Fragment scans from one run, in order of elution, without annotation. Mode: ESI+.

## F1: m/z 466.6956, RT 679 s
464.4243 (999)
415.4710 (622)
397.3817 (606)
358.2367 (639)
345.9626 (655)
320.9499 (688)
303.0105 (639)
266.0356 (655)
192.9537 (606)
128.9832 (704)

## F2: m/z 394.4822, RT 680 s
323.3448 (567)
322.3310 (639)
227.0104 (513)
202.9545 (477)
163.8375 (387)
142.8341 (414)
135.1324 (558)
134.1316 (999)
133.1204 (405)
117.9731 (531)

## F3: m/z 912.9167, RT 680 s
638.4691 (134)
637.4669 (233)
592.4165 (395)
591.4137 (999)
590.4044 (134)
578.4335 (141)
577.4286 (302)
559.3772 (212)
532.3818 (78)
531.3774 (166)

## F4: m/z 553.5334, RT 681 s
551.7816 (327)
550.8561 (113)
550.7634 (373)
499.4120 (277)
498.4173 (454)
497.4083 (999)
459.4973 (109)
441.3306 (124)
299.2604 (111)
227.0135 (133)

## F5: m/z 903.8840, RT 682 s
901.8484 (257)
771.0508 (330)
703.0435 (261)
635.0429 (193)
567.0442 (177)
432.0313 (208)
431.0286 (224)
363.0209 (268)
227.0091 (999)
159.0009 (284)

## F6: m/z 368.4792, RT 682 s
366.3238 (701)
350.4204 (736)
326.2719 (999)
321.0190 (824)
301.3661 (719)
254.2414 (684)
254.0002 (649)
253.0068 (824)
215.2036 (666)
174.1096 (842)

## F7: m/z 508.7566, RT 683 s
506.8274 (999)
505.8391 (846)
492.8103 (469)
466.2625 (530)
439.3755 (938)
371.4079 (622)
371.3531 (826)
309.1591 (571)
227.0654 (693)
172.1481 (459)

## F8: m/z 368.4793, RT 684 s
366.3640 (864)
366.3350 (960)
294.2662 (941)
255.2514 (922)
255.0051 (903)
253.0050 (884)
235.2476 (826)
231.2140 (999)
210.1847 (788)
130.0496 (922)

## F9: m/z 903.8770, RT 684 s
771.2562 (158)
703.2251 (306)
635.2093 (300)
591.5613 (268)
575.5588 (245)
567.1825 (141)
363.1115 (153)
295.0889 (135)
227.0673 (999)
159.0461 (148)

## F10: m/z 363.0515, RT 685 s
361.3383 (53)
319.2954 (42)
317.0800 (49)
227.0679 (999)
226.9096 (63)
225.0575 (44)
191.2466 (44)
159.0459 (677)
133.9002 (43)
91.0307 (42)

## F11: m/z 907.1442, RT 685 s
771.2542 (201)
635.2064 (212)
609.1898 (161)
591.5709 (186)
567.1758 (197)
564.5483 (179)
499.1580 (234)
431.1336 (256)
363.1162 (495)
227.0693 (999)

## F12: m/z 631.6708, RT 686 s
628.7340 (124)
562.6915 (126)
499.1582 (408)
431.1362 (997)
363.1148 (426)
333.3754 (154)
227.0658 (999)
195.2001 (117)
191.1966 (124)
159.0466 (302)

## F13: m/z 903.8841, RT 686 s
902.1086 (136)
771.2482 (217)
703.2264 (143)
635.2034 (206)
591.5566 (159)
431.1357 (172)
363.1160 (195)
295.0917 (279)
227.0684 (999)
159.0453 (158)

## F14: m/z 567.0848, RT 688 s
510.6945 (68)
432.0349 (59)
431.0234 (519)
365.0241 (46)
364.0216 (93)
363.0187 (999)
296.0161 (101)
295.0165 (196)
227.0089 (522)
159.0031 (220)

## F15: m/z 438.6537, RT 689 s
371.3545 (999)
358.1502 (542)
345.2543 (489)
321.0272 (563)
296.9228 (648)
244.0698 (468)
231.0605 (638)
218.0165 (531)
185.9852 (489)
124.1513 (521)

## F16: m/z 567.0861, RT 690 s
563.8646 (83)
499.1693 (163)
431.1394 (257)
364.1210 (136)
363.1136 (691)
295.0867 (235)
237.2278 (77)
227.0677 (999)
226.8862 (86)
159.0444 (152)

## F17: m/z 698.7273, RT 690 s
696.8860 (205)
635.2150 (406)
567.1800 (364)
499.1648 (178)
431.1379 (671)
363.1210 (140)
299.3161 (148)
295.0952 (150)
227.0687 (999)
159.0478 (197)

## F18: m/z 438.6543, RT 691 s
436.3513 (769)
391.0647 (750)
383.1670 (711)
373.1247 (711)
371.0824 (769)
357.2440 (807)
355.0770 (999)
301.6791 (807)
290.3496 (750)
233.0405 (884)

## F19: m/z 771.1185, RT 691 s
729.8847 (109)
635.0390 (225)
567.0414 (257)
499.0351 (464)
473.0298 (96)
431.0275 (374)
227.0100 (999)
159.0050 (285)
157.0299 (100)
108.8660 (94)

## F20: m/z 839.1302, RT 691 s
703.0408 (351)
635.0371 (173)
567.0372 (416)
431.0241 (412)
363.0208 (237)
295.0133 (171)
228.0111 (203)
227.0096 (999)
159.0033 (348)
114.8856 (103)

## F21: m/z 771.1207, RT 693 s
634.8771 (183)
567.8990 (102)
566.8887 (208)
500.9230 (79)
498.9523 (105)
498.9022 (458)
430.9108 (533)
294.9315 (98)
226.9496 (999)
158.9620 (207)

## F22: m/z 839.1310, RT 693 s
770.8592 (148)
702.8680 (390)
634.8704 (159)
567.8883 (127)
566.8936 (264)
498.8993 (131)
430.9118 (164)
362.9258 (210)
226.9505 (999)
158.9626 (260)

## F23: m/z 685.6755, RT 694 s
683.6165 (705)
683.5247 (869)
683.4333 (999)
621.4866 (987)
430.9104 (917)
362.9314 (823)
311.9262 (552)
290.1583 (564)
226.9494 (893)
122.8770 (658)

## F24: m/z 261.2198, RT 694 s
259.0934 (520)
259.0275 (999)
238.0609 (791)
221.9721 (833)
215.1445 (937)
191.8908 (854)
190.9685 (958)
178.9865 (791)
123.0248 (874)

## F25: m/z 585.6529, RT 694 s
582.9037 (999)
582.6263 (261)
554.3495 (310)
530.3966 (305)
430.9169 (280)
425.1411 (256)
343.0477 (256)
255.2876 (261)
200.0774 (271)
90.9068 (271)

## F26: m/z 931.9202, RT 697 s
659.2867 (307)
653.2996 (97)
614.2471 (97)
613.2407 (576)
594.2811 (88)
586.2424 (170)
565.2451 (83)
538.2292 (98)
537.2252 (999)
503.2450 (104)

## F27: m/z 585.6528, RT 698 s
583.4299 (999)
582.9037 (267)
582.3985 (285)
529.3873 (174)
519.3827 (198)
430.9141 (180)
310.9171 (153)
243.9398 (365)
226.9518 (436)
158.9632 (211)

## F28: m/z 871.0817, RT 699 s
869.5697 (166)
634.8760 (128)
593.2656 (219)
566.8814 (126)
498.8992 (230)
430.9120 (217)
294.9333 (170)
226.9499 (999)
158.9611 (228)
155.9607 (134)

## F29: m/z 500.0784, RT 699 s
497.5761 (302)
496.5708 (182)
466.2480 (82)
431.9127 (130)
388.8481 (82)
362.9249 (350)
294.9344 (146)
226.9502 (999)
158.9624 (225)
131.8422 (73)

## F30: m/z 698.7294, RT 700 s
696.6863 (114)
696.1960 (96)
635.0351 (204)
567.0360 (999)
499.0249 (344)
431.0255 (638)
363.0165 (396)
295.0094 (110)
227.0099 (779)
159.0047 (192)

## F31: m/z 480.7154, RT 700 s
478.4936 (708)
478.3703 (999)
468.4258 (781)
436.1256 (763)
371.2578 (945)
334.1388 (799)
308.9389 (708)
229.1946 (745)
228.0090 (708)
158.9983 (727)

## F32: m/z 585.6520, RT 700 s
583.5842 (999)
583.0922 (388)
582.5513 (427)
553.5424 (447)
530.5236 (480)
431.0245 (408)
380.0094 (368)
363.0062 (421)
332.9140 (342)
227.0097 (375)

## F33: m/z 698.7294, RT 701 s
697.1926 (201)
696.8522 (136)
635.0388 (115)
568.0383 (149)
567.0383 (526)
499.0321 (308)
431.0234 (875)
363.0192 (344)
227.0084 (999)
159.0029 (242)

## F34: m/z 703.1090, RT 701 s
701.5747 (206)
700.1713 (282)
699.6690 (363)
699.1671 (216)
567.0309 (327)
499.0344 (182)
431.0237 (999)
363.0165 (450)
227.0077 (900)
159.0033 (482)

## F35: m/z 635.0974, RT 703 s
633.4574 (128)
633.4128 (183)
631.4598 (83)
431.9196 (128)
430.9110 (369)
362.9247 (580)
294.9374 (156)
293.1663 (172)
226.9485 (999)
158.9618 (483)

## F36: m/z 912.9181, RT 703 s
638.3044 (117)
637.3010 (211)
636.2903 (90)
592.2605 (327)
591.2577 (999)
578.2816 (112)
577.2780 (296)
559.2317 (213)
549.2491 (142)
531.2377 (242)

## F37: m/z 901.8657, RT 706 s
883.5438 (195)
869.5596 (133)
770.8538 (140)
702.8608 (243)
634.8738 (179)
592.2703 (163)
591.2561 (172)
531.2377 (170)
226.9492 (999)
158.9616 (158)

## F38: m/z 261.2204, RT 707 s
259.2845 (500)
259.1553 (999)
259.0881 (672)
259.0208 (884)
225.0121 (730)
221.2284 (845)
216.1349 (691)
150.1707 (961)
77.9654 (845)
67.9044 (903)

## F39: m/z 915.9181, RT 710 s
870.5574 (94)
869.5544 (221)
637.2974 (204)
592.2631 (204)
591.2596 (999)
579.2693 (105)
578.2811 (103)
577.2782 (184)
559.2330 (171)
531.2385 (195)

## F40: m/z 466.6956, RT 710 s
464.5260 (771)
459.0536 (671)
359.4405 (585)
353.7965 (657)
315.1466 (628)
271.3170 (585)
265.9683 (799)
264.9795 (628)
226.9551 (999)
215.2437 (599)

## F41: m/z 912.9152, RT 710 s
869.5514 (117)
639.2781 (131)
638.3084 (106)
637.3021 (236)
592.2590 (405)
591.2589 (999)
578.2805 (152)
577.2789 (225)
559.2338 (190)
531.2360 (261)

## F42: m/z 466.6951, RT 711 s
464.2749 (416)
463.3080 (663)
428.3112 (451)
369.9136 (487)
362.9208 (407)
352.8023 (407)
265.9593 (407)
227.9534 (416)
226.9505 (999)
221.9666 (478)

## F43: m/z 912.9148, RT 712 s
869.5574 (136)
638.3082 (142)
637.3030 (181)
592.2620 (337)
591.2618 (999)
577.2789 (209)
559.2369 (201)
532.2440 (157)
531.2375 (210)
515.2434 (121)

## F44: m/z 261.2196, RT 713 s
259.1505 (732)
259.0192 (999)
180.9415 (647)
121.9640 (774)

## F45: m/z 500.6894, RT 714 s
497.5775 (61)
430.9156 (85)
362.9276 (221)
294.9420 (125)
254.3012 (67)
252.9322 (62)
227.9528 (78)
226.9512 (999)
226.9159 (62)
158.9632 (236)

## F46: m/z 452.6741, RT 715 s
450.7406 (946)
450.2971 (789)
430.9054 (841)
314.0920 (859)
284.3247 (771)
282.3084 (841)
258.2311 (824)
228.2690 (999)
226.2502 (771)
208.9012 (876)

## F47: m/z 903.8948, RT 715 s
901.5667 (170)
770.8547 (200)
702.8726 (200)
634.8752 (286)
566.8914 (333)
498.8997 (217)
430.9066 (146)
362.9222 (318)
294.9384 (191)
226.9502 (999)

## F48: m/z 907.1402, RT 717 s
904.5849 (168)
903.5610 (260)
770.8519 (266)
702.8574 (367)
634.8774 (386)
566.8918 (147)
430.9115 (255)
362.9271 (320)
226.9496 (999)
158.9608 (204)

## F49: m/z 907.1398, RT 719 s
903.5766 (158)
770.8629 (245)
702.8644 (236)
634.8774 (481)
566.8826 (195)
498.8963 (241)
430.9164 (280)
362.9252 (355)
226.9501 (999)
158.9611 (208)

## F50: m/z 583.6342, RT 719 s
581.6353 (666)
580.6360 (999)
520.5741 (289)
499.3699 (314)
483.3398 (528)
299.2113 (314)
187.0746 (477)
158.9602 (427)
125.9782 (295)
109.1038 (345)

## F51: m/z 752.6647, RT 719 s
748.8632 (107)
713.3861 (150)
712.3760 (131)
711.3793 (756)
710.3848 (496)
709.3802 (999)
693.3666 (167)
655.3130 (157)
226.9524 (144)
158.9642 (139)

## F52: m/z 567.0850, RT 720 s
563.5984 (66)
498.9039 (55)
431.9159 (118)
430.9148 (999)
363.9336 (74)
362.9265 (753)
294.9394 (274)
226.9506 (832)
158.9631 (252)
90.9762 (63)

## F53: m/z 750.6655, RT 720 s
748.8511 (108)
747.8499 (162)
746.8460 (130)
713.3856 (117)
712.3837 (224)
711.3832 (570)
710.3854 (790)
709.3816 (999)
494.5687 (78)
226.9525 (79)

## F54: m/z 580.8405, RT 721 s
578.6182 (514)
575.4578 (455)
492.5470 (485)
483.3430 (999)
379.9027 (534)
362.9207 (505)
320.8891 (544)
283.3126 (455)
226.9551 (564)
187.0736 (752)

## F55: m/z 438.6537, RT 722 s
425.4245 (714)
420.2403 (999)
373.2040 (838)
369.2054 (678)
364.2706 (749)
296.9463 (678)
287.1497 (999)
284.2840 (767)
226.9537 (963)
199.0937 (803)

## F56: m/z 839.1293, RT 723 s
702.8644 (321)
634.8777 (125)
568.8886 (128)
566.8857 (315)
499.8982 (104)
498.8960 (189)
430.9174 (207)
362.9265 (181)
226.9507 (999)
158.9633 (156)

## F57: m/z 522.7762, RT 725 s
521.1548 (573)
520.5504 (708)
368.0983 (539)
282.3154 (494)
272.2954 (685)
270.3114 (528)
268.2978 (999)
226.9513 (517)
207.1364 (584)
185.8887 (505)

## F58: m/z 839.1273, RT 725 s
703.8629 (71)
702.8584 (284)
634.8837 (58)
600.5764 (57)
566.8918 (204)
498.8972 (97)
430.9141 (369)
362.9269 (182)
226.9494 (999)
158.9612 (112)

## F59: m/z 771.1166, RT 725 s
634.8785 (275)
566.8879 (551)
500.9224 (132)
498.9036 (366)
473.0725 (158)
430.9140 (275)
362.9254 (149)
294.9332 (160)
226.9498 (999)
158.9612 (498)

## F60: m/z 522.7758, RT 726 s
520.5833 (999)
479.4116 (355)
430.9098 (362)
320.8597 (349)
289.0214 (355)
272.3183 (335)
270.3144 (650)
218.9149 (329)
184.8916 (349)
132.0758 (362)

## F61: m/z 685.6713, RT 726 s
683.6548 (773)
683.4299 (999)
682.7186 (685)
682.4222 (597)
480.9071 (519)
297.2796 (529)
265.9593 (538)
243.1716 (558)
235.1355 (920)
226.9593 (862)

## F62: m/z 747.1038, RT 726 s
711.3792 (162)
710.3828 (310)
709.3805 (999)
693.3468 (34)

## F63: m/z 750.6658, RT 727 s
747.8533 (21)
713.3896 (35)
712.3815 (177)
711.3798 (455)
710.3836 (393)
709.3808 (999)

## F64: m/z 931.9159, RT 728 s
653.2974 (999)
613.2422 (608)
607.2525 (447)
606.2432 (325)
594.2720 (567)
593.2755 (794)
566.2480 (572)
565.2430 (518)
537.2269 (768)
503.2415 (341)

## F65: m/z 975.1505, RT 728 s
906.8267 (174)
904.5859 (141)
838.8358 (354)
770.8594 (130)
702.8626 (350)
566.8853 (126)
430.9149 (336)
362.9273 (417)
294.9478 (166)
226.9493 (999)

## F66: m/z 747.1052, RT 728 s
711.3806 (171)
710.3831 (326)
709.3794 (999)
693.3497 (68)
226.9502 (23)

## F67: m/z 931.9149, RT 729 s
799.5524 (295)
659.2772 (330)
654.2977 (413)
653.2948 (530)
613.2416 (555)
607.2519 (493)
594.2803 (303)
593.2735 (659)
565.2457 (442)
537.2219 (999)

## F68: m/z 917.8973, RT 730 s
915.5999 (845)
639.2769 (386)
637.3005 (304)
607.2548 (472)
592.2642 (352)
591.2598 (999)
580.2598 (369)
579.2567 (398)
531.2382 (316)
226.9501 (350)

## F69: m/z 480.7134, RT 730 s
478.5307 (555)
464.5067 (691)
452.8768 (506)
432.9818 (518)
430.2822 (740)
366.8280 (531)
362.1515 (555)
256.2580 (999)
226.9445 (691)
221.0812 (543)

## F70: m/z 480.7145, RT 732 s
478.5298 (999)
478.4922 (893)
478.3343 (615)
446.2827 (519)
442.2939 (548)
441.2942 (615)
346.2072 (519)
243.9482 (797)
226.9538 (596)
184.1376 (490)

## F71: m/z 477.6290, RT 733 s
475.3807 (693)
475.3240 (983)
474.8169 (757)
411.1127 (999)
365.1412 (709)
329.9231 (660)
270.9701 (645)
226.9824 (951)
167.1793 (789)
135.0074 (773)

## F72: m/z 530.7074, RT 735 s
528.5351 (406)
445.2444 (261)
377.4644 (232)
377.2673 (302)
362.9182 (366)
325.0656 (244)
226.9506 (999)
158.9614 (412)
156.9816 (238)
155.0950 (244)

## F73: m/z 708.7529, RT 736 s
665.4527 (81)
664.4570 (389)
663.4512 (789)
607.3886 (214)
552.3282 (237)
551.3271 (583)
497.2719 (87)
496.2650 (394)
495.2626 (999)
439.2005 (303)

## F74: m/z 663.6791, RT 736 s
661.4548 (298)
608.3832 (217)
607.3893 (533)
551.3250 (326)
496.2644 (370)
495.2636 (999)
456.8314 (220)
439.2039 (847)
430.9077 (246)
226.9485 (329)

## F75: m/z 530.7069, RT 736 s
465.2156 (274)
459.4055 (286)
423.0246 (267)
422.9633 (299)
362.9182 (547)
334.8071 (267)
226.9495 (999)
193.0208 (312)
159.9679 (267)
158.9636 (395)

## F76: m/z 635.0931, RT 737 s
633.4203 (211)
498.8957 (257)
431.9203 (154)
430.9105 (742)
363.9267 (129)
362.9263 (445)
335.2150 (152)
294.9385 (168)
226.9483 (999)
158.9626 (631)

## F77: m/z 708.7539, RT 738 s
665.4583 (103)
664.4551 (453)
663.4515 (999)
608.3906 (69)
607.3871 (130)
552.3314 (139)
551.3269 (314)
496.2675 (158)
495.2649 (620)
439.2000 (185)

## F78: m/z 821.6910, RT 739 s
687.4394 (170)
686.4368 (470)
685.4337 (999)
498.9024 (85)
362.9333 (74)
243.9368 (62)
226.9478 (72)
161.1048 (205)
159.9978 (62)
158.0956 (60)

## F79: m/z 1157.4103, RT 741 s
1121.2314 (59)
498.9007 (219)
496.5721 (84)
495.5665 (448)
494.5633 (999)
430.9049 (134)
420.8823 (57)
362.9235 (136)
226.9475 (155)
158.9595 (88)

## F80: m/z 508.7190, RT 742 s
506.5721 (203)
505.5232 (176)
439.1533 (258)
381.9051 (136)
371.1660 (201)
356.4006 (136)
284.2922 (489)
256.2624 (999)
226.9484 (538)
158.9584 (131)

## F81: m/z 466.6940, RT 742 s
438.7864 (655)
371.8576 (999)
362.9215 (812)
321.1251 (624)
296.3376 (640)
261.1174 (624)
243.3007 (687)
242.2841 (921)
226.9426 (812)
158.9622 (702)

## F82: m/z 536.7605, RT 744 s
534.5710 (423)
495.5303 (599)
482.6631 (438)
336.9252 (530)
294.9410 (453)
284.2942 (999)
270.3125 (538)
265.9602 (599)
254.2830 (407)
200.2019 (461)

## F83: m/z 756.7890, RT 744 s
754.4409 (469)
753.4218 (586)
713.3879 (737)
712.3748 (820)
686.4438 (462)
685.4368 (999)
566.8767 (510)
430.9140 (599)
362.9290 (482)
226.9502 (675)

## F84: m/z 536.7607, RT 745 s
534.5535 (397)
533.6927 (301)
501.2907 (289)
471.7859 (457)
362.9263 (391)
284.2903 (999)
282.3154 (457)
263.1332 (355)
240.2704 (301)
232.8581 (289)

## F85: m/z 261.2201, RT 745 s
259.2787 (794)
192.0723 (931)
180.9834 (885)
179.9889 (885)
161.0159 (999)
148.1053 (931)

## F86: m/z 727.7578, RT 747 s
725.6238 (49)
723.5723 (26)
688.4404 (25)
687.4438 (93)
686.4385 (486)
685.4367 (999)
582.3397 (26)
397.2306 (26)
320.8610 (25)
226.9541 (28)

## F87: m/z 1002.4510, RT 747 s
870.7921 (65)
634.8799 (77)
508.5349 (75)
496.5717 (102)
495.5701 (298)
494.5651 (999)
467.5329 (65)
466.5312 (66)
430.9131 (107)
226.9500 (196)

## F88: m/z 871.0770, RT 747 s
702.8607 (161)
594.2792 (233)
593.2628 (202)
592.2822 (181)
591.2668 (130)
566.8898 (148)
498.9012 (164)
430.9146 (204)
362.9343 (200)
226.9500 (999)

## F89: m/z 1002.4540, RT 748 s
748.9646 (47)
634.8702 (80)
538.2249 (46)
496.5717 (79)
495.5672 (320)
494.5649 (999)
467.5391 (54)
466.5345 (50)
362.9260 (87)
226.9503 (160)

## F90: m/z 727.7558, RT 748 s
703.4426 (51)
687.4416 (147)
686.4388 (615)
685.4357 (999)
592.8239 (52)
420.8884 (54)
366.2632 (51)
320.8641 (56)
226.9491 (52)
158.9694 (45)

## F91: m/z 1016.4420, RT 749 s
879.8173 (152)
536.5762 (173)
510.5532 (223)
509.5489 (387)
508.6075 (154)
508.5464 (999)
494.5809 (163)
430.9152 (147)
362.9225 (246)
226.9502 (295)

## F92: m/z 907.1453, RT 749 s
904.5986 (108)
838.8480 (131)
770.8596 (225)
634.8766 (207)
566.8882 (100)
498.9008 (125)
430.9114 (237)
362.9263 (155)
226.9515 (999)
158.9635 (202)

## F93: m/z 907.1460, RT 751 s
904.9008 (115)
771.1281 (328)
704.1198 (128)
703.1072 (272)
635.1001 (335)
567.0827 (243)
499.0756 (115)
431.0666 (215)
363.0532 (383)
227.0301 (999)

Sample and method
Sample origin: Cyanobacteria
Instrument: maXis
Preparation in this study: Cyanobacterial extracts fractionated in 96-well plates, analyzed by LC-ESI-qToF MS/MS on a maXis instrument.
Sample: method: LC-ESI-qToF MS/MS, maXis
Data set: Cyanobacteria
